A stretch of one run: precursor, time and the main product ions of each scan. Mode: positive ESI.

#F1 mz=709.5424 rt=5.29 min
225.060   20
243.068   15
253.030   17
255.063   48
264.999   17
266.991   13
271.053   16
283.043   100
284.066   18
301.033   98
302.053   14
319.003   49
337.019   11
583.288   14
601.135   13
619.233   12
636.793   20
637.205   48
638.131   14
655.192   19
672.897   11
691.232   11

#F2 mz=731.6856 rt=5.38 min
264.911   1
362.973   1
374.943   3
377.007   100
378.012   22
379.005   4
393.943   1
405.991   2
465.998   1
467.015   11
468.040   3
469.040   2
479.072   1
484.960   1
585.710   1
630.182   1
692.267   1
712.040   1
713.170   3
713.383   1
714.135   2
715.171   1

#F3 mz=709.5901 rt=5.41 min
358.993   41
371.812   11
372.985   100
374.994   42
408.741   17
443.767   12
444.832   20
445.998   11
468.533   12
493.336   13
512.121   15
513.869   13
516.201   13
608.961   11
620.215   13
633.986   16
652.021   12
663.022   13
669.990   33
672.021   25
674.152   13
696.911   13

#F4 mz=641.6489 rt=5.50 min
182.959   2
186.997   2
197.045   5
198.951   3
202.982   2
211.950   3
230.053   4
240.970   3
255.959   2
257.037   14
267.063   35
268.053   7
273.022   7
285.036   100
285.774   2
286.054   12
302.353   3
303.021   61
304.038   7
321.135   2
604.559   4
605.256   3

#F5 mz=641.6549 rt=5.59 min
199.047   2
211.026   4
215.099   3
225.076   3
226.983   2
229.045   2
239.092   2
241.071   2
255.077   4
257.124   14
267.066   45
268.045   8
273.091   5
285.054   100
286.050   20
303.062   55
304.033   11
587.276   3
605.324   4
622.923   2
623.231   6
624.172   2

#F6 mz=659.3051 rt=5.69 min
229.084   20
255.019   47
256.059   40
267.081   20
272.988   18
284.976   81
286.108   25
288.911   21
303.027   100
318.980   29
320.780   26
341.866   19
416.834   18
482.955   15
485.158   30
577.929   15
591.272   17
610.123   24
624.049   14
629.303   22
640.322   24
641.194   43

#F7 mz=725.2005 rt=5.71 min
254.991   5
358.879   18
359.929   12
361.005   100
362.064   20
386.970   25
387.932   9
495.745   5
573.197   7
585.042   5
594.022   5
632.197   10
664.147   7
675.303   5
678.085   6
685.991   7
688.990   6
696.148   7
706.216   7
707.236   12
708.118   15
709.328   5

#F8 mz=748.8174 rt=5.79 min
357.008   4
366.185   9
397.772   4
398.037   6
399.051   6
413.888   7
497.062   8
498.076   12
526.679   6
527.096   8
598.084   4
602.275   100
602.465   20
603.280   62
604.413   11
688.423   34
689.278   21
690.324   5
713.111   5
729.103   6
729.377   4
732.102   7

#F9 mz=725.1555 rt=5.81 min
355.974   23
357.083   18
358.989   27
361.204   18
381.866   17
386.896   18
389.099   16
389.890   26
449.983   100
457.928   16
472.209   19
478.522   25
490.085   16
552.295   15
575.053   17
635.928   25
652.090   28
660.176   28
682.180   69
706.287   22
707.175   51
708.212   61

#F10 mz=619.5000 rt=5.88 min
540.982   2
542.008   2
544.996   2
555.054   16
556.009   7
557.051   2
564.984   3
565.937   1
583.029   100
583.957   40
584.964   6
601.006   32
601.619   1
601.981   6
603.003   1

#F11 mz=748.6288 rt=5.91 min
226.210   1
273.004   10
273.922   1
396.959   2
493.088   2
496.004   1
497.088   100
498.101   26
499.064   10
500.061   1
544.874   1
602.354   1
604.147   1
673.178   2
716.344   2
730.152   2
731.262   2

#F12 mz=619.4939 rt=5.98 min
369.878   1
516.554   1
540.842   1
541.919   3
545.003   2
554.964   17
556.038   6
556.981   3
564.906   3
565.882   1
573.031   2
582.063   1
582.982   100
583.946   42
584.996   11
600.056   1
600.995   41
601.571   1
601.969   11
603.010   3
604.388   1

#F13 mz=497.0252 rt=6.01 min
234.834   11
268.897   6
272.892   19
305.897   6
337.928   5
338.928   6
352.991   9
406.835   5
416.088   6
423.044   5
423.997   10
425.991   7
426.979   45
428.074   14
437.137   8
438.899   7
461.147   8
476.908   17
477.105   13
478.089   14
479.095   100
480.052   11

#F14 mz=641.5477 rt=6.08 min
195.959   40
267.053   48
303.129   58
304.897   42
370.834   100
418.957   90
445.108   41
455.178   40
457.180   73
503.998   84
536.897   50
555.053   45
594.071   61
595.272   44
603.831   59
604.584   73
605.043   59
605.211   43
621.931   60
622.173   40
623.033   85
623.285   62

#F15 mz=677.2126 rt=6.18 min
242.991   23
254.984   36
267.106   29
272.983   69
285.045   36
302.987   100
304.105   33
309.866   23
427.834   22
457.129   34
476.146   17
525.962   27
543.190   19
545.209   18
549.868   21
569.178   26
600.054   17
607.232   20
627.147   24
653.921   32
654.836   18
658.251   32

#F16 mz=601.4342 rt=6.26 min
236.830   1
344.053   1
523.895   2
526.881   17
527.930   6
528.789   1
536.905   11
537.870   3
539.011   2
540.031   2
554.968   3
557.492   1
564.957   13
566.033   10
566.525   1
566.932   2
582.192   1
582.983   100
583.527   1
583.929   22
584.956   4

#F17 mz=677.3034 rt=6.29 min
328.960   28
333.961   36
337.099   43
357.866   32
371.053   33
378.710   100
434.772   48
515.117   37
542.147   36
586.897   25
592.999   31
612.898   47
617.151   25
617.936   30
624.147   32
634.147   28
640.057   29
657.241   30
658.051   48
658.362   31
661.124   22
666.634   69

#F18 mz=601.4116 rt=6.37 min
257.084   11
426.844   6
462.914   8
512.179   8
517.774   8
520.032   8
521.115   13
524.874   10
525.023   7
526.053   6
526.952   52
549.053   10
553.991   8
555.028   10
563.622   12
564.921   32
565.954   18
582.900   86
583.067   33
584.027   33
584.685   7
585.038   100

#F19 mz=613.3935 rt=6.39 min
180.897   57
237.959   100
285.022   27
301.804   28
310.835   40
355.210   26
437.960   31
499.990   26
501.961   31
523.334   32
527.896   32
528.866   49
530.057   63
532.897   33
546.241   24
548.241   53
552.866   38
565.053   35
570.178   42
594.053   45
594.856   68
596.181   95

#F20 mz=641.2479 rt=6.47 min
195.899   25
205.772   31
272.955   58
282.928   60
363.147   61
390.834   19
481.148   29
492.022   16
498.801   27
523.271   16
546.897   26
549.898   23
550.928   58
558.902   80
566.857   41
577.865   30
604.919   49
613.183   33
622.928   100
623.311   24
623.916   98
625.022   16

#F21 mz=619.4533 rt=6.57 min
527.030   2
540.955   8
541.958   4
544.971   11
545.987   4
554.993   30
556.044   9
556.969   3
558.939   1
565.037   10
565.951   6
566.946   2
573.047   5
573.885   1
582.986   100
583.970   37
584.944   4
585.940   2
586.115   1
600.990   31
601.986   6
603.031   1

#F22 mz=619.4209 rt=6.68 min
485.991   3
528.952   2
540.989   6
542.005   3
542.921   2
544.806   5
545.097   4
545.968   4
554.928   19
555.931   10
556.078   4
556.741   3
564.925   4
567.085   5
572.964   4
574.040   4
574.868   3
582.987   100
583.968   40
600.995   28
602.058   10
602.907   3

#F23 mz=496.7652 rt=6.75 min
245.116   39
248.960   36
272.084   20
282.981   40
335.980   27
358.959   17
382.928   32
386.827   22
388.037   35
418.928   26
423.991   25
438.803   39
439.928   19
451.987   34
463.147   30
469.210   17
477.043   88
477.805   50
478.103   100
478.998   99
480.029   40
483.522   40

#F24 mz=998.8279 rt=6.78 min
495.116   59
497.122   58
509.090   61
511.058   48
512.104   18
513.090   50
523.098   17
525.083   100
526.122   43
527.051   62
529.105   15
754.230   49
755.217   27
756.252   18
772.192   21
924.377   17
961.350   34
962.417   90
963.452   54
964.475   21
980.364   51
981.393   51

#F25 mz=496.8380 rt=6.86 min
241.241   17
340.053   12
364.920   12
369.116   15
391.049   12
394.978   36
408.992   57
409.916   37
418.959   9
422.991   14
426.990   13
449.084   15
451.048   38
452.184   22
454.053   14
460.135   30
466.808   10
477.082   42
478.040   39
479.076   100
480.053   16
480.990   11

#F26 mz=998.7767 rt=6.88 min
479.078   17
481.043   35
493.059   72
495.083   69
497.084   73
498.072   37
509.054   33
511.105   78
512.032   22
513.085   17
525.048   33
527.060   77
528.040   15
529.094   18
539.046   100
540.073   14
541.114   38
543.120   23
901.459   14
961.301   15
963.395   21
979.375   22

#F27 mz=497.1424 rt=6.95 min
186.053   14
195.022   10
271.950   18
300.053   7
323.084   8
366.932   8
391.147   6
392.959   12
408.803   5
415.897   15
417.084   7
420.980   19
425.146   6
435.084   7
436.905   6
438.897   18
453.090   13
461.023   5
477.145   10
479.065   100
480.096   20
481.099   35

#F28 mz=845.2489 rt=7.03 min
303.012   13
321.060   18
334.961   13
377.064   91
378.053   25
387.036   28
388.000   14
405.066   100
405.741   13
406.084   11
423.046   69
423.408   10
423.895   11
545.169   13
786.167   12
796.097   11
807.524   14
825.241   17
825.491   13
826.265   33
827.321   22
828.319   16

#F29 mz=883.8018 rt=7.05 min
313.048   9
411.092   17
423.050   7
429.011   100
429.165   11
430.037   29
431.140   8
441.074   6
490.897   9
591.272   44
737.196   6
738.394   9
801.327   7
812.345   7
822.626   7
836.356   8
848.329   9
864.315   14
865.211   8
865.387   8
866.548   14
867.030   7

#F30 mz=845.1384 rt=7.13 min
337.926   28
389.103   29
397.679   27
451.039   43
497.112   28
511.099   51
612.116   30
696.022   26
730.289   28
752.122   26
785.210   38
787.248   26
793.027   29
800.357   26
810.350   29
825.439   82
826.184   49
826.523   38
827.107   100
827.358   46
828.056   26
828.363   59

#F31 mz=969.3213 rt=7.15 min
477.109   9
479.097   9
480.045   6
481.043   48
482.103   13
483.035   10
491.019   5
493.035   9
495.103   100
496.096   28
497.101   49
498.047   13
508.041   5
509.071   65
510.048   15
511.081   37
512.099   6
513.086   17
529.113   4
933.387   9
950.371   9
952.416   4

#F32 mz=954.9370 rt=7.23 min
447.085   4
477.112   5
479.098   21
480.014   8
481.105   83
481.991   8
482.209   5
483.039   8
495.068   100
496.039   24
497.071   85
498.084   8
499.083   10
511.085   4
513.016   5
693.209   5
744.210   4
894.488   5
899.443   5
918.495   4
919.254   5
936.233   8

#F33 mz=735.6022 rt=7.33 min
334.913   12
389.085   9
424.992   10
443.901   13
449.898   11
499.167   12
499.963   9
612.115   11
615.181   20
621.085   10
630.190   14
631.219   27
632.269   33
648.231   95
649.267   54
650.206   17
693.162   12
694.274   100
695.125   11
695.365   13
716.211   24
718.245   9

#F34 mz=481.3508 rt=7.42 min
250.865   5
257.990   13
282.897   8
294.918   14
295.803   8
296.772   8
338.837   5
344.990   14
347.990   10
377.897   7
418.897   9
422.977   36
429.085   6
432.083   5
436.928   10
450.022   15
452.068   21
461.095   35
463.095   100
464.049   37
464.995   24
479.114   26

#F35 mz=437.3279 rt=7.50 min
179.115   49
237.022   91
242.928   39
250.990   42
258.991   98
268.960   70
302.897   42
311.022   76
311.834   66
322.022   56
337.928   46
338.183   74
338.803   43
340.084   38
350.930   68
359.053   54
390.022   62
403.147   60
408.834   69
417.051   52
418.905   95
419.138   100

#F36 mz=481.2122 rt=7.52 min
206.178   21
281.967   25
284.085   15
298.898   27
300.109   36
318.257   52
318.961   25
363.951   38
368.116   20
377.987   40
392.948   64
393.885   33
394.139   26
405.210   16
418.958   30
421.058   23
425.960   27
430.990   16
460.857   16
463.074   100
464.106   52
465.071   28

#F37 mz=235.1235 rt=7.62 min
119.100   8
130.971   11
133.117   13
147.060   27
149.084   9
157.025   35
158.978   29
160.946   12
161.928   11
175.114   18
176.046   17
178.993   14
184.930   20
185.928   11
189.037   100
190.963   42
191.130   7
202.988   43
203.928   10
207.021   56
216.921   29
219.053   12

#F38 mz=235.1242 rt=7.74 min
146.927   13
151.051   11
157.090   100
159.046   11
189.173   4
190.971   24
203.112   5

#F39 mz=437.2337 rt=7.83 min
178.966   8
186.865   9
213.991   6
222.897   8
273.022   16
281.135   18
282.053   8
285.928   10
289.990   10
290.897   12
299.022   7
302.946   100
361.026   10
379.022   8
381.897   7
388.936   9
391.078   7
399.019   15
406.928   6
417.042   20
419.022   8
420.135   7

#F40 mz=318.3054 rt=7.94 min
252.183   3
253.087   2
264.122   1
265.136   8
270.206   3
282.147   51
283.175   10
300.111   100
301.088   12

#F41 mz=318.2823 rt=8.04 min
125.063   4
128.991   4
134.991   1
146.990   2
265.119   13
266.146   2
269.022   2
270.095   4
270.928   3
282.203   52
283.178   13
284.272   2
300.120   100
301.040   18

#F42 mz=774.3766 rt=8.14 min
294.153   31
294.866   10
312.117   51
313.057   12
313.999   11
318.052   22
332.185   13
342.158   25
343.133   10
360.074   100
389.022   10
391.834   11
398.852   11
721.317   9
736.292   10
737.260   9
739.191   15
754.350   10
755.217   37
755.338   16
756.175   34
757.241   16

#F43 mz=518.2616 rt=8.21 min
183.959   100
184.958   7
300.097   1
301.122   1
318.158   4
319.134   6
411.951   2
413.085   3
413.292   2
430.160   7
431.134   38
432.147   10
456.960   1
471.179   1
498.057   3
500.151   99
501.141   26
502.148   2

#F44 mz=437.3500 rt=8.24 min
131.928   9
183.897   14
187.031   13
196.960   10
202.894   12
240.928   8
247.116   13
267.053   6
272.116   15
302.919   100
303.871   8
346.804   9
348.979   20
363.929   9
373.022   7
381.147   6
400.872   8
406.928   31
418.073   17
419.086   35
420.173   18
420.985   16

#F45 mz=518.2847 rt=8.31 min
183.959   99
184.866   12
203.803   9
261.977   13
282.121   7
311.022   9
342.209   6
391.998   7
414.241   5
428.991   7
430.152   15
431.169   26
432.060   5
438.932   7
458.177   8
471.086   7
476.053   6
486.178   5
498.976   16
499.109   6
500.096   100
501.123   24

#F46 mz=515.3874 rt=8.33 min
207.053   6
318.104   22
386.945   7
394.084   5
412.056   39
416.084   6
424.897   10
429.205   8
430.119   100
431.098   12
432.180   7
451.124   7
453.022   7
454.022   11
458.991   8
495.184   6
496.232   11
497.166   16
497.866   6
498.200   6
499.005   11
499.288   6

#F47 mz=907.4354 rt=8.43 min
436.902   63
438.038   24
451.030   20
463.015   97
464.025   27
465.053   100
466.114   22
479.028   33
481.105   26
493.011   71
624.366   28
686.271   21
824.267   21
843.268   22
854.210   27
870.367   55
871.440   38
872.260   27
888.120   31
889.312   33
890.199   61
890.561   28

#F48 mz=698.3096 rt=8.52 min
277.219   10
330.148   100
331.221   6
351.039   31
351.988   21
389.147   6
401.952   5
427.928   6
430.077   4
442.120   4
492.959   5
499.928   6
561.147   4
573.086   4
627.992   9
645.274   4
651.928   4
660.336   4
662.349   4
679.333   8
681.060   6
682.178   5

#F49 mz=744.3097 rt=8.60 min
272.928   39
282.991   40
318.140   37
319.053   39
330.195   83
331.101   42
415.978   29
445.929   42
490.901   32
592.992   29
686.272   30
688.334   47
688.834   40
701.332   49
707.200   58
708.154   91
724.332   100
725.211   73
725.389   37
726.065   32
727.277   30
727.486   67

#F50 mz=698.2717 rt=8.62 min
318.179   46
320.109   24
330.012   46
330.198   36
349.428   28
351.002   41
406.053   33
421.900   29
425.116   25
513.241   25
599.043   26
614.386   40
615.052   38
639.493   36
660.356   24
662.511   30
663.744   29
678.414   44
679.226   36
680.245   49
680.430   30
681.310   100

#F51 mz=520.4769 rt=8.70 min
183.979   100
184.992   5
502.194   82
503.144   24

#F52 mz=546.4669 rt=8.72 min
169.012   5
197.999   32
215.983   8
223.973   6
254.026   8
263.928   4
267.013   5
272.037   23
283.096   4
290.010   100
291.048   19
300.074   5
348.898   4
475.991   4
497.244   4
510.237   5
520.203   5
526.154   5
528.269   37
529.200   30
529.376   5
530.219   5

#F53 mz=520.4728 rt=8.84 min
183.966   100
185.029   1
210.021   2
309.959   2
314.927   1
332.053   1
350.834   2
371.928   2
406.991   1
436.719   2
437.189   1
437.960   1
440.740   1
502.140   90
503.136   23
504.199   6

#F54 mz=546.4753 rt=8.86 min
198.057   33
216.053   21
271.897   16
290.073   78
291.000   31
328.834   34
365.844   17
376.084   15
378.022   17
418.178   26
448.147   25
490.028   17
508.105   25
510.340   25
513.107   25
527.174   44
527.940   41
528.197   100
529.053   25
529.316   15
530.171   28
530.862   25

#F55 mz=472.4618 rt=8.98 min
170.104   2
198.072   20
199.041   2
216.021   100
217.025   13
282.178   5
300.214   7
301.196   1
436.166   5
454.195   44
455.173   16

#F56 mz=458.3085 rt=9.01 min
161.065   28
188.964   54
202.078   47
206.999   30
214.960   17
311.090   19
312.976   27
329.116   18
332.911   18
381.208   29
390.272   23
396.147   18
406.966   20
412.085   25
422.876   32
423.027   23
426.080   20
438.137   35
439.112   69
440.166   100
441.072   20
442.032   23

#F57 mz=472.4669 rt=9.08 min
198.002   22
199.159   2
200.113   2
214.025   3
216.036   100
217.010   17
282.141   7
300.122   12
312.241   2
402.991   2
422.897   2
436.172   6
436.962   3
438.721   2
439.042   2
441.274   2
443.991   2
452.116   6
453.076   6
454.213   43
455.182   16
456.214   2

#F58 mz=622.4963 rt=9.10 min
214.985   11
282.234   15
322.035   37
347.963   66
348.948   21
366.026   61
408.238   13
411.928   14
441.144   31
442.247   15
459.108   29
547.135   18
559.083   19
576.023   11
587.246   16
592.231   21
603.295   38
604.290   92
604.530   21
605.323   100
606.084   12
606.462   23

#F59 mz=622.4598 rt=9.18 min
246.959   26
252.008   52
300.187   24
348.061   23
353.932   31
366.006   41
372.053   22
404.868   22
459.244   29
506.173   26
522.279   24
533.116   24
549.290   27
559.189   54
587.089   39
603.105   89
603.410   65
603.992   38
604.423   100
605.151   55
605.412   54
606.312   50

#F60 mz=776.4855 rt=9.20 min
318.105   22
362.111   12
409.088   11
421.056   11
461.147   35
481.190   9
512.281   10
522.173   24
593.297   25
594.237   12
631.347   82
632.282   33
738.523   11
739.309   12
740.367   14
756.485   98
756.693   11
757.192   19
757.509   43
758.469   100
759.481   47
760.393   13

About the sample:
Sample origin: Fungi
Acquired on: amaZon X
Preparation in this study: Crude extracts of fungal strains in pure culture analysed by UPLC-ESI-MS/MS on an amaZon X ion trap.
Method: UPLC-ESI-MS/MS, amaZon X
Material: crude extract of pure fungal culture
Setting: root endosphere isolate
Dataset: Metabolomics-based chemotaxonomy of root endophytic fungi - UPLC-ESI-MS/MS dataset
